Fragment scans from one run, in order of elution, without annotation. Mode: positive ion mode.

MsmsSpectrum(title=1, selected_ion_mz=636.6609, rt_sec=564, peaks={
    268.299: 25,
    286.309: 4,
    337.273: 1,
    368.389: 11,
    601.511: 1,
    616.666: 1,
    618.653: 32,
    619.614: 2,
    619.633: 1,
    634.638: 1,
    636.660: 100
})

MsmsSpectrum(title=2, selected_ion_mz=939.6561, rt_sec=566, peaks={
    195.036: 100,
    577.515: 8,
    578.518: 17,
    592.499: 8,
    599.503: 7,
    601.514: 12,
    602.523: 12,
    603.531: 10,
    604.534: 14,
    618.514: 8,
    624.505: 8,
    625.515: 8,
    626.514: 8,
    628.538: 8,
    639.497: 11,
    640.497: 14,
    641.512: 7,
    642.507: 11,
    666.517: 8,
    904.743: 34,
    922.753: 33,
    939.657: 39
})

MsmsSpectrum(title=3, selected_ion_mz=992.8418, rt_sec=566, peaks={
    264.269: 7,
    427.303: 4,
    530.526: 6,
    548.537: 20,
    566.544: 3,
    574.555: 2,
    576.569: 3,
    974.833: 100,
    992.840: 72
})

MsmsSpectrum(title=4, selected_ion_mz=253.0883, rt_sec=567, peaks={
    59.064: 36,
    88.938: 4,
    114.955: 3,
    116.968: 71,
    134.980: 7,
    152.991: 3,
    195.036: 100
})

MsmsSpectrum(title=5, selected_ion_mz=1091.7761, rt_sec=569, peaks={
    116.967: 2,
    195.035: 44,
    897.743: 100,
    1056.846: 3,
    1074.879: 6,
    1091.766: 99
})

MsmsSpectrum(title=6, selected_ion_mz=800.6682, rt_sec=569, peaks={
    264.268: 4,
    501.392: 3,
    503.404: 4,
    505.426: 2,
    527.411: 4,
    529.420: 6,
    533.450: 3,
    535.471: 5,
    545.453: 3,
    547.469: 7,
    573.478: 3,
    575.499: 16,
    590.587: 3,
    601.518: 2,
    602.583: 8,
    620.598: 8,
    620.631: 2,
    765.621: 2,
    782.645: 21,
    782.740: 3,
    783.649: 8,
    800.671: 100
})

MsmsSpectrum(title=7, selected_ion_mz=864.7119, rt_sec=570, peaks={
    545.455: 6,
    549.486: 24,
    551.500: 18,
    552.505: 2,
    553.506: 2,
    563.466: 2,
    565.481: 33,
    567.437: 8,
    569.454: 4,
    571.469: 5,
    575.500: 3,
    577.517: 36,
    590.482: 5,
    591.495: 100,
    593.510: 22,
    597.484: 3,
    599.499: 7,
    619.526: 8,
    829.713: 3,
    847.728: 16
})

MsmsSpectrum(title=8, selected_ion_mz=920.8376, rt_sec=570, peaks={
    339.288: 3,
    601.514: 20,
    602.522: 52,
    603.526: 71,
    604.536: 26,
    605.539: 30,
    619.527: 3,
    620.531: 3,
    621.536: 6,
    867.765: 7,
    884.779: 4,
    885.778: 100,
    903.786: 24
})

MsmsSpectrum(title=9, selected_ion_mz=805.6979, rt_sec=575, peaks={
    59.064: 26,
    151.112: 1,
    505.387: 1,
    506.391: 2,
    531.396: 1,
    532.406: 3,
    549.483: 1,
    550.484: 1,
    577.517: 4,
    578.520: 12,
    769.640: 1,
    770.656: 1,
    788.644: 3,
    803.102: 1,
    805.696: 100
})

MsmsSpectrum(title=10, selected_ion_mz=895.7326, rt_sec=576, peaks={
    575.498: 1,
    576.501: 1,
    577.516: 11,
    578.519: 18,
    580.531: 1,
    591.494: 1,
    603.530: 5,
    604.536: 10,
    605.541: 1,
    606.547: 1,
    613.475: 1,
    617.508: 1,
    622.535: 1,
    639.493: 1,
    860.770: 7,
    878.781: 4,
    892.863: 1,
    895.726: 100
})

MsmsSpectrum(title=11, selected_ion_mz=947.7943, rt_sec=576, peaks={
    59.062: 31,
    339.293: 6,
    576.506: 7,
    601.510: 15,
    602.518: 25,
    603.530: 16,
    604.540: 22,
    629.539: 8,
    630.549: 18,
    631.566: 7,
    632.563: 11,
    647.559: 18,
    648.558: 26,
    650.567: 8,
    769.622: 5,
    887.618: 9,
    911.772: 5,
    912.798: 100,
    930.815: 41,
    944.704: 5,
    944.772: 7
})

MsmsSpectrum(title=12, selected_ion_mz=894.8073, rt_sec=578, peaks={
    575.499: 8,
    577.515: 100,
    579.526: 4,
    595.514: 2,
    603.530: 54,
    605.545: 8,
    621.528: 5,
    859.767: 24,
    877.778: 17,
    894.798: 37
})

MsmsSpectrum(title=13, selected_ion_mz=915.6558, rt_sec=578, peaks={
    195.036: 35,
    569.452: 7,
    570.451: 7,
    578.517: 6,
    595.468: 10,
    596.471: 15,
    597.483: 7,
    598.494: 6,
    600.499: 7,
    601.515: 34,
    602.515: 63,
    603.530: 35,
    604.528: 54,
    613.476: 9,
    614.483: 22,
    615.493: 56,
    616.497: 100,
    617.509: 29,
    618.516: 53,
    642.517: 6,
    880.740: 47,
    898.747: 73
})

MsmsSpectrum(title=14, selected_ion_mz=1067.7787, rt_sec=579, peaks={
    116.968: 4,
    195.035: 55,
    606.572: 1,
    869.742: 2,
    872.683: 1,
    873.699: 11,
    873.737: 4,
    873.761: 3,
    1032.870: 16,
    1049.889: 1,
    1050.868: 8,
    1050.898: 4,
    1067.774: 100
})

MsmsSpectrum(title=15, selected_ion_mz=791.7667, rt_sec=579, peaks={
    263.237: 5,
    491.408: 27,
    492.411: 40,
    493.424: 51,
    494.426: 69,
    518.426: 7,
    519.439: 72,
    520.442: 100,
    522.458: 7,
    545.454: 14,
    546.458: 32,
    547.471: 35,
    548.473: 69,
    573.486: 26,
    574.489: 64,
    575.501: 6,
    576.504: 16,
    601.517: 15,
    602.520: 46,
    756.651: 5,
    774.664: 26,
    789.141: 5
})

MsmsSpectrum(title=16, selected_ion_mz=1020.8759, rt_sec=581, peaks={
    264.269: 7,
    427.303: 3,
    558.558: 5,
    576.568: 14,
    594.578: 2,
    604.597: 2,
    1002.862: 100,
    1020.871: 47
})

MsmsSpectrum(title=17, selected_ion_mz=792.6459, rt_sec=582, peaks={
    491.406: 23,
    492.410: 64,
    493.418: 89,
    494.426: 100,
    495.429: 94,
    496.439: 28,
    497.446: 21,
    518.426: 61,
    519.433: 87,
    520.443: 90,
    521.446: 92,
    546.457: 51,
    547.461: 69,
    548.471: 55,
    549.478: 57,
    574.489: 53,
    575.494: 74,
    576.503: 50,
    577.506: 75,
    602.520: 35,
    603.522: 56,
    775.663: 45
})

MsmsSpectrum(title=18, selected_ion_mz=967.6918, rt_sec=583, peaks={
    116.968: 5,
    195.036: 100,
    201.165: 3,
    311.237: 3,
    337.273: 10,
    338.275: 5,
    385.268: 3,
    621.484: 35,
    622.488: 61,
    646.480: 6,
    647.499: 27,
    648.502: 58,
    669.477: 7,
    670.491: 13,
    950.725: 24,
    964.617: 3
})

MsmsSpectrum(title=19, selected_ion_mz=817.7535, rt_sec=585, peaks={
    517.424: 15,
    518.427: 25,
    519.439: 66,
    520.442: 87,
    521.454: 48,
    522.457: 71,
    543.439: 12,
    544.442: 22,
    545.454: 65,
    546.457: 100,
    547.470: 18,
    548.474: 36,
    571.469: 38,
    572.473: 74,
    573.485: 35,
    574.488: 72,
    576.504: 20,
    599.500: 21,
    600.504: 55,
    602.519: 24,
    782.671: 16,
    800.680: 69
})

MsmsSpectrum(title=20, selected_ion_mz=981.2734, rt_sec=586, peaks={
    195.037: 11,
    263.236: 10,
    335.247: 7,
    339.285: 6,
    355.072: 14,
    430.089: 10,
    571.476: 7,
    573.487: 50,
    577.517: 56,
    577.546: 7,
    591.494: 20,
    593.507: 41,
    595.463: 43,
    597.485: 41,
    599.503: 54,
    601.511: 12,
    619.526: 73,
    621.494: 7,
    875.699: 17,
    898.747: 6,
    964.265: 9,
    981.278: 100
})

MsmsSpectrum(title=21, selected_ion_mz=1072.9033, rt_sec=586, peaks={
    195.037: 1,
    264.269: 3,
    427.306: 2,
    610.591: 2,
    612.605: 2,
    624.625: 2,
    628.599: 13,
    630.617: 5,
    646.611: 3,
    1054.895: 54,
    1072.903: 100
})

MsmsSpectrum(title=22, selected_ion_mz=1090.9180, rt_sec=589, peaks={
    264.267: 3,
    628.599: 15,
    630.614: 3,
    646.608: 14,
    1072.903: 100,
    1090.909: 51
})

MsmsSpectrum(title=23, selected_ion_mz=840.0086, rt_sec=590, peaks={
    538.448: 6,
    547.467: 9,
    548.457: 9,
    550.487: 19,
    551.487: 14,
    552.497: 22,
    552.514: 12,
    565.474: 27,
    566.482: 24,
    566.507: 6,
    573.499: 4,
    577.519: 14,
    578.515: 66,
    579.521: 100,
    580.524: 98,
    594.510: 4,
    626.987: 4,
    774.522: 7,
    792.559: 5,
    821.715: 5,
    822.683: 8,
    822.713: 23
})

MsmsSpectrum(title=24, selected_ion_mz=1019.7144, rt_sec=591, peaks={
    116.968: 5,
    195.036: 100,
    674.522: 2,
    698.520: 2,
    825.692: 3,
    984.798: 2,
    1019.725: 84
})

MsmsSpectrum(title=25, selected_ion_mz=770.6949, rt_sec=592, peaks={
    468.404: 3,
    469.417: 5,
    470.406: 4,
    471.420: 3,
    494.429: 7,
    495.431: 15,
    496.431: 17,
    497.442: 14,
    498.446: 9,
    522.455: 8,
    523.449: 5,
    524.459: 12,
    525.474: 9,
    526.481: 3,
    527.484: 3,
    551.491: 8,
    552.493: 6,
    553.504: 6,
    579.524: 4,
    580.521: 3,
    581.536: 5,
    770.703: 100
})

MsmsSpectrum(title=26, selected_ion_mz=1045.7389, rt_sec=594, peaks={
    116.968: 4,
    134.979: 2,
    195.036: 100,
    1045.733: 90
})

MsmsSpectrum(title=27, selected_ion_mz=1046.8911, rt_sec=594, peaks={
    116.969: 3,
    195.037: 41,
    196.040: 5,
    264.270: 5,
    590.579: 1,
    602.581: 6,
    604.594: 1,
    620.596: 2,
    630.621: 4,
    648.639: 1,
    818.713: 1,
    866.818: 1,
    873.652: 1,
    1046.886: 100
})

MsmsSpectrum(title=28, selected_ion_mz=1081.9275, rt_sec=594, peaks={
    264.270: 5,
    586.592: 2,
    602.587: 5,
    604.605: 3,
    618.609: 2,
    620.600: 4,
    630.618: 6,
    648.609: 2,
    866.823: 2,
    884.835: 14,
    902.849: 6,
    923.703: 2,
    1005.875: 5,
    1030.896: 10,
    1046.889: 100,
    1063.895: 7,
    1063.930: 11,
    1064.901: 49,
    1081.924: 90
})

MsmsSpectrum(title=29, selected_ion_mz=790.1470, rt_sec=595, peaks={
    184.072: 100,
    250.248: 7,
    510.524: 20,
    523.472: 51,
    547.471: 42,
    605.526: 11,
    605.550: 88
})

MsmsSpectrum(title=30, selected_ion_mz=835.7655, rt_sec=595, peaks={
    59.064: 93,
    60.067: 9,
    519.440: 6,
    521.454: 10,
    524.480: 20,
    535.477: 5,
    547.477: 5,
    549.469: 6,
    555.431: 9,
    561.433: 7,
    561.451: 6,
    563.501: 7,
    569.459: 9,
    573.494: 8,
    581.440: 5,
    590.469: 8,
    595.469: 10,
    818.687: 77,
    823.675: 100
})

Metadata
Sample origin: Mus musculus
Health: control
Method: positive ion mode
Genotype: db/m control
Material: Sciatic Nerve
Data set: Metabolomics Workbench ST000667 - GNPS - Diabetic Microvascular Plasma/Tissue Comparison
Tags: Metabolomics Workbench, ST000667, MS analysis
